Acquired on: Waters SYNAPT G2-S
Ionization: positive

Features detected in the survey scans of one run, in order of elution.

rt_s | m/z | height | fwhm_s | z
664 | 171.096 | 3.6e2 | 15 | -
664 | 453.223 | 3.1e2 | 15 | -
664 | 315.155 | 3.0e2 | 11 | -
664 | 213.142 | 2.7e2 | 27 | -
664 | 185.150 | 2.5e2 | 21 | -
664 | 167.982 | 2.5e2 | 13 | -
664 | 193.116 | 2.3e2 | 17 | -
664 | 83.078 | 2.1e2 | 22 | -
664 | 179.101 | 1.8e2 | 24 | -
666 | 413.273 | 3.9e2 | 91 | -
666 | 207.170 | 3.2e2 | 25 | -
666 | 124.950 | 2.5e2 | 35 | -
666 | 91.498 | 2.3e2 | 23 | -
666 | 199.167 | 2.2e2 | 17 | -
666 | 611.264 | 1.9e2 | 23 | -
666 | 128.056 | 1.7e2 | 31 | -
669 | 279.195 | 3.2e2 | 19 | -
669 | 125.958 | 3.2e2 | 45 | -
669 | 149.076 | 2.8e2 | 23 | -
669 | 769.332 | 1.9e2 | 17 | -
671 | 309.207 | 4.2e2 | 47 | -
671 | 729.336 | 3.5e2 | 19 | -
671 | 223.108 | 3.4e2 | 23 | -
671 | 159.111 | 2.8e2 | 15 | -
671 | 367.265 | 2.2e2 | 27 | -
673 | 123.074 | 2.1e2 | 47 | -
675 | 339.253 | 4.4e2 | 7 | -
675 | 101.951 | 2.4e2 | 41 | -
675 | 295.226 | 2.2e2 | 16 | -
675 | 275.163 | 2.2e2 | 14 | -
677 | 174.145 | 3.3e2 | 34 | -
677 | 177.107 | 3.0e2 | 28 | -
677 | 253.105 | 2.7e2 | 16 | -
677 | 195.170 | 2.3e2 | 28 | -
677 | 250.186 | 2.2e2 | 10 | -
677 | 111.962 | 1.8e2 | 16 | -
677 | 351.259 | 1.4e2 | 11 | -
677 | 337.202 | 1.4e2 | 17 | -
679 | 163.034 | 3.8e2 | 10 | -
679 | 143.975 | 3.4e2 | 21 | -
679 | 174.085 | 2.4e2 | 11 | -
679 | 197.913 | 2.2e2 | 21 | -
679 | 247.240 | 1.7e2 | 10 | -
682 | 242.885 | 3.0e2 | 8 | -
682 | 327.197 | 2.9e2 | 18 | -
682 | 281.100 | 2.6e2 | 33 | -
682 | 121.094 | 2.5e2 | 33 | -
682 | 319.225 | 2.2e2 | 21 | -
682 | 415.140 | 1.8e2 | 31 | -
682 | 189.160 | 1.8e2 | 21 | -
682 | 230.139 | 1.4e2 | 10 | -
683 | 281.172 | 4.0e2 | 19 | -
683 | 245.879 | 3.4e2 | 22 | -
686 | 211.166 | 4.4e2 | 23 | -
686 | 123.110 | 3.3e2 | 35 | -
686 | 251.200 | 3.0e2 | 27 | -
686 | 297.242 | 3.0e2 | 10 | -
686 | 133.968 | 2.8e2 | 27 | -
686 | 92.959 | 2.5e2 | 13 | -
686 | 193.158 | 2.5e2 | 14 | -
686 | 307.226 | 2.5e2 | 12 | -
686 | 237.074 | 2.3e2 | 24 | -
686 | 213.106 | 2.1e2 | 20 | -
686 | 132.049 | 1.9e2 | 21 | -
686 | 273.182 | 1.8e2 | 12 | -
688 | 523.207 | 4.2e2 | 17 | -
688 | 427.286 | 3.9e2 | 21 | -
688 | 457.294 | 3.7e2 | 21 | -
688 | 223.167 | 2.8e2 | 21 | -
688 | 219.053 | 2.6e2 | 35 | -
688 | 177.160 | 2.6e2 | 15 | -
690 | 324.200 | 3.6e2 | 12 | -
690 | 414.144 | 3.5e2 | 26 | -
690 | 142.980 | 3.3e2 | 14 | -
690 | 261.180 | 3.0e2 | 15 | -
690 | 465.249 | 3.0e2 | 18 | -
690 | 476.178 | 2.8e2 | 23 | -
690 | 381.185 | 2.6e2 | 12 | -
690 | 174.123 | 2.4e2 | 18 | -
690 | 179.138 | 1.5e2 | 12 | -
694 | 322.183 | 4.3e2 | 18 | -
694 | 372.194 | 3.6e2 | 23 | -
694 | 165.106 | 3.2e2 | 7 | -
694 | 109.963 | 2.9e2 | 35 | -
694 | 140.075 | 1.8e2 | 23 | -
694 | 203.102 | 1.7e2 | 10 | -
695 | 841.334 | 3.6e2 | 31 | -
695 | 77.031 | 3.1e2 | 38 | -
695 | 251.159 | 2.9e2 | 14 | -
695 | 207.133 | 2.1e2 | 21 | -
695 | 139.093 | 2.1e2 | 14 | -
695 | 163.106 | 2.0e2 | 20 | -
697 | 237.181 | 4.5e2 | 25 | -
697 | 269.210 | 3.7e2 | 14 | -
697 | 197.992 | 1.8e2 | 18 | -
698 | 783.360 | 4.1e2 | 7 | -
698 | 293.154 | 3.4e2 | 7 | -
698 | 646.320 | 3.3e2 | 7 | -
700 | 621.346 | 3.4e2 | 21 | -
700 | 449.271 | 3.1e2 | 21 | -
